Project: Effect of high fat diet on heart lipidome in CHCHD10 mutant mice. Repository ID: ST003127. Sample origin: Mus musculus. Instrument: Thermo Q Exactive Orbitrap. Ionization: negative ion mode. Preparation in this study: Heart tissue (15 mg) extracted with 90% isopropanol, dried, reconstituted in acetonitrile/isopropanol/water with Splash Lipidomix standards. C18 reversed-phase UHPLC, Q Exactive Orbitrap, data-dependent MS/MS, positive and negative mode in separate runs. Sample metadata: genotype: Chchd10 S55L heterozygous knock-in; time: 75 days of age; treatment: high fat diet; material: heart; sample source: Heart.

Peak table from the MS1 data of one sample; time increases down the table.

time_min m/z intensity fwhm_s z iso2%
8.79 265.1483 1.2e5 10 1 -
8.79 534.1547 1.2e5 11 1 -
8.79 363.2104 1.0e5 9 - -
8.79 427.1640 9.8e4 10 1 35
8.79 457.1139 9.1e4 10 1 45
8.79 642.3970 7.8e4 7 - -
8.79 634.8825 7.4e4 11 1 30
8.79 440.0752 7.2e4 9 1 99
8.79 499.3650 6.4e4 11 1 -
8.79 221.1550 6.2e4 13 - -
8.79 470.1617 6.1e4 10 1 -
8.79 650.9507 6.1e4 13 1 34
8.79 454.1144 6.0e4 9 - -
8.79 451.1155 5.7e4 9 1 62
8.79 643.3998 5.5e4 6 - -
8.79 456.1150 5.5e4 10 - -
8.83 551.3300 6.0e5 9 1 34
8.83 561.3588 3.0e5 9 1 -
8.83 515.3530 2.6e5 9 1 -
8.83 995.1941 7.7e4 7 1 18
8.83 1012.1848 6.3e4 9 1 -
8.85 299.2595 3.1e5 10 1 -
8.95 825.1095 2.6e5 9 1 25
8.95 797.1145 7.8e4 10 1 74
8.95 277.1229 5.4e4 17 - -
8.97 577.3459 6.5e5 10 - -
8.97 587.3747 4.1e5 10 1 7
8.97 541.3690 2.9e5 10 1 4
8.97 579.3418 2.3e5 6 1 -
8.97 842.0995 2.0e5 9 1 29
8.97 655.3624 1.3e5 9 1 -
8.97 701.3525 7.3e4 10 1 18
9.03 325.2754 2.3e5 10 1 -
9.12 329.2492 1.2e5 10 1 -
9.18 596.3945 5.2e5 11 1 7
9.18 664.3822 8.0e4 11 1 -
9.24 945.4894 3.9e5 11 1 17
9.24 1013.4769 1.0e5 10 1 -
9.24 1030.4661 6.3e4 11 1 -
9.24 961.4631 4.9e4 10 1 -
9.28 630.3803 5.1e5 9 1 8
9.28 603.3613 1.6e5 9 - -
9.28 613.3888 1.1e5 11 1 -
9.28 567.3842 7.0e4 9 1 -
9.31 550.2829 6.2e5 10 1 3
9.31 601.2802 2.0e5 10 1 -
9.31 563.2825 6.2e4 9 1 -
9.31 585.2646 5.9e4 10 1 -
9.31 549.2667 5.2e4 10 - -
9.33 533.2924 5.3e5 10 1 3
9.33 523.2635 7.1e4 10 1 25
9.33 669.2675 6.0e4 9 1 -
9.33 595.2631 5.6e4 10 1 -
9.51 945.4899 2.8e5 11 1 -
9.54 1013.4777 7.3e4 11 1 14
9.54 1030.4668 5.1e4 10 1 17
9.56 235.9265 9.4e4 5 - -
9.60 508.3417 2.0e5 11 1 5
9.62 736.5211 4.5e5 10 1 13
9.70 949.5238 1.3e5 13 1 16
9.77 677.3985 2.6e5 13 1 8
9.81 651.3828 2.7e5 11 1 7
9.83 945.4897 3.9e5 11 1 17
9.83 1013.4774 9.0e4 11 1 19
9.83 1030.4671 5.9e4 11 1 18
9.91 331.2649 6.1e4 11 1 -
10.00 949.5238 6.4e4 13 - -
10.14 604.3653 1.3e5 11 1 15
10.16 630.3809 2.7e5 10 1 9
10.16 603.3620 1.1e5 10 - -
10.16 613.3905 7.0e4 10 1 -
10.18 442.1673 8.5e4 10 1 -
10.18 510.1548 7.5e4 11 1 -
10.21 355.1590 1.5e5 7 1 -
10.21 374.1329 6.2e4 10 1 23
10.21 1023.2261 6.1e4 9 1 -
10.21 1040.2165 5.4e4 9 1 -
10.23 255.2335 1.3e5 12 1 -
10.35 236.1058 6.3e4 25 1 -
10.37 293.1765 2.5e5 27 1 -
10.37 381.1745 1.9e5 11 1 -
10.37 400.1483 9.2e4 11 1 28
10.37 366.2269 7.2e4 12 1 -
10.37 634.8825 5.9e4 24 1 36
10.37 457.1290 5.8e4 10 - -
10.37 442.0909 5.3e4 11 1 89
10.37 646.4286 5.2e4 10 1 -
10.37 221.1550 5.1e4 26 - -
10.39 468.1828 1.7e5 11 1 6
10.39 536.1705 1.1e5 12 1 -
10.39 312.1727 8.9e4 25 - -
10.39 459.1296 8.1e4 11 1 46
10.39 365.2257 7.4e4 10 - -
10.39 429.1799 6.7e4 11 1 37
10.39 650.9510 5.7e4 26 1 32
10.39 453.1312 5.3e4 10 1 47
10.41 281.2490 4.1e5 12 1 -
10.41 265.1485 7.4e4 22 1 -
10.41 423.3278 6.0e4 29 1 -
10.43 473.2835 6.7e4 24 1 -
